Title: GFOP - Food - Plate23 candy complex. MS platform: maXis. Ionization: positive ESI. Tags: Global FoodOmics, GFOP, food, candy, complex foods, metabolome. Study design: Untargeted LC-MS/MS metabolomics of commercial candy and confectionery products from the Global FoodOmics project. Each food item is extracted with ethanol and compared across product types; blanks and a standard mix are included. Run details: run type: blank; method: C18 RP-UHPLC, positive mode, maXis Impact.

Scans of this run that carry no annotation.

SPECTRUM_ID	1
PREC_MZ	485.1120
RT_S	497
# Ion m/z|int
223.0602|88
224.0660|64
225.0627|116
226.0414|67
227.0383|129
299.0584|48
300.0591|58
301.0587|159
302.0547|56
485.1124|1000

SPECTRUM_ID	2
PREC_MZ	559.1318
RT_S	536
# Ion m/z|int
223.0628|130
224.0643|54
225.0470|71
225.0574|68
287.0059|85
299.0603|77
301.0611|91
357.0680|171
358.0661|56
559.1311|1000

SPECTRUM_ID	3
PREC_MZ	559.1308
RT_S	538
# Ion m/z|int
223.0641|205
225.0554|180
226.0425|78
287.0071|103
299.0607|108
301.0583|127
355.0708|85
356.0689|99
357.0666|263
559.1315|1000

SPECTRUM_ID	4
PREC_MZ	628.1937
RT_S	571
# Ion m/z|int
223.0624|533
225.0430|193
281.0500|165
285.0093|341
299.0608|408
355.0693|1000
356.0701|348
357.0685|215
359.0276|240
371.1008|208

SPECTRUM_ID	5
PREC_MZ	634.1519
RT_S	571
# Ion m/z|int
223.0626|66
224.0636|58
225.0619|93
301.0595|102
355.0686|54
356.0719|101
357.0672|133
358.0674|127
359.0677|60
634.1508|1000

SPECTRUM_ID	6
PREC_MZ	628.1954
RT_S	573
# Ion m/z|int
223.0619|612
225.0433|203
281.0499|204
285.0092|349
299.0616|517
355.0696|1000
356.0707|424
357.0683|176
359.0286|211
371.0988|183

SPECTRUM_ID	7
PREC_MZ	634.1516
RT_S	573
# Ion m/z|int
224.0628|89
225.0592|111
286.0066|73
287.0048|78
300.0666|96
301.0607|84
355.0679|69
356.0727|103
357.0684|208
634.1503|1000

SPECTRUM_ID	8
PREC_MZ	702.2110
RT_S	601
# Ion m/z|int
223.0626|450
281.0501|157
285.0087|235
299.0609|381
355.0696|1000
356.0703|401
357.0695|169
359.0273|359
371.1010|315
429.0887|243

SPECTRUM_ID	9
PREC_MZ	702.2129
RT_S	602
# Ion m/z|int
223.0621|466
225.0416|173
285.0089|285
299.0618|509
355.0696|1000
356.0703|327
357.0691|179
359.0284|400
371.1000|240
429.0883|220

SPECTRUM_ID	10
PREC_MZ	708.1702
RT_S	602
# Ion m/z|int
184.0721|45
223.0639|58
225.0593|49
287.0071|45
299.0618|48
355.0714|74
356.0728|55
357.0686|116
358.0694|64
708.1696|1000

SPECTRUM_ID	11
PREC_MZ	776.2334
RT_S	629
# Ion m/z|int
223.0643|330
285.0085|177
299.0600|416
355.0701|1000
356.0693|316
357.0669|218
359.0276|335
371.1016|421
372.1010|172
429.0908|288

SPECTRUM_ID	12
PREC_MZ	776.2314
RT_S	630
# Ion m/z|int
223.0628|262
281.0498|177
285.0101|185
299.0614|366
355.0698|1000
356.0707|340
357.0681|209
359.0289|324
371.1007|281
429.0882|228

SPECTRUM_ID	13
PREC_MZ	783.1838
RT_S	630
# Ion m/z|int
184.0720|831
185.0743|43
357.0681|49
358.0681|33
781.1865|1000
783.1879|544

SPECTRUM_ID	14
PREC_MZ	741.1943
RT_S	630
# Ion m/z|int
149.0431|282
167.0547|305
221.0824|218
239.0938|302
281.0503|296
299.0605|1000
300.0634|308
341.0180|219
359.0281|576
415.0383|250

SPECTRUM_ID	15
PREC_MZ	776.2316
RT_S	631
# Ion m/z|int
184.0721|349
223.0633|409
285.0093|322
299.0626|468
355.0698|1000
356.0717|405
357.0684|289
359.0271|416
371.0995|256
429.0887|255

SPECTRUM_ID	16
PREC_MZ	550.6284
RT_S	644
# Ion m/z|int
550.6265|1000

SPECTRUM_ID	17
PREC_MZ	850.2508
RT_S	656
# Ion m/z|int
223.0629|253
285.0092|165
299.0621|305
355.0702|1000
356.0706|311
357.0671|180
359.0272|293
371.1007|414
372.1009|158
429.0879|260

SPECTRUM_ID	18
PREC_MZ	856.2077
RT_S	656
# Ion m/z|int
299.0639|134
355.0703|439
356.0711|284
357.0669|404
358.0697|136
359.0305|138
372.1020|118
373.0997|135
431.0877|121
856.2079|1000

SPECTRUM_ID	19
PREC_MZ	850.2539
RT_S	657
# Ion m/z|int
223.0629|273
281.0521|132
285.0107|166
299.0617|382
355.0697|1000
356.0710|350
357.0685|180
359.0275|305
371.1012|375
429.0919|265

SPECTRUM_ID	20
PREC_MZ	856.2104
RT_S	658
# Ion m/z|int
283.0204|255
355.0705|332
356.0708|195
357.0678|378
358.0674|173
360.0254|130
361.0269|143
371.1015|132
373.0989|112
856.2022|1000

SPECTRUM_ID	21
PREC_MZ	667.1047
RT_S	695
# Ion m/z|int
475.2874|75
539.3463|50
591.3775|44
651.7704|64
665.5583|57
667.1049|1000

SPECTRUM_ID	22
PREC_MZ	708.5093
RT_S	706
# Ion m/z|int
439.2045|159
495.2661|721
496.2710|238
551.3284|1000
552.3339|347
607.3893|988
608.3986|589
663.4579|647
664.4558|589
665.4606|109

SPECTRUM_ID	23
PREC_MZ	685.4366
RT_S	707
# Ion m/z|int
685.2543|5
685.4362|1000

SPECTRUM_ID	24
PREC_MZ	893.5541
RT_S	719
# Ion m/z|int
539.2424|1000
540.2455|365
541.2468|59
583.2344|39
614.2593|30
615.2576|293
616.2628|91
893.5568|379

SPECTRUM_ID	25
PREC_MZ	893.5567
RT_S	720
# Ion m/z|int
539.2429|1000
540.2463|386
541.2473|63
583.2303|39
614.2534|38
615.2579|274
616.2629|106
893.5581|319

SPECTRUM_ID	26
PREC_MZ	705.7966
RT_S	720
# Ion m/z|int
423.2694|76
452.2802|86
663.4641|51
690.4653|113
690.8048|65
703.4045|57
705.8012|1000

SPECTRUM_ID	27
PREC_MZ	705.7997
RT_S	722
# Ion m/z|int
394.2414|33
481.3101|41
510.8293|36
690.1271|46
690.4570|63
690.8043|79
705.8010|1000

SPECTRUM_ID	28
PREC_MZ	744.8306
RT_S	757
# Ion m/z|int
729.1591|197
729.4976|142
744.8270|1000
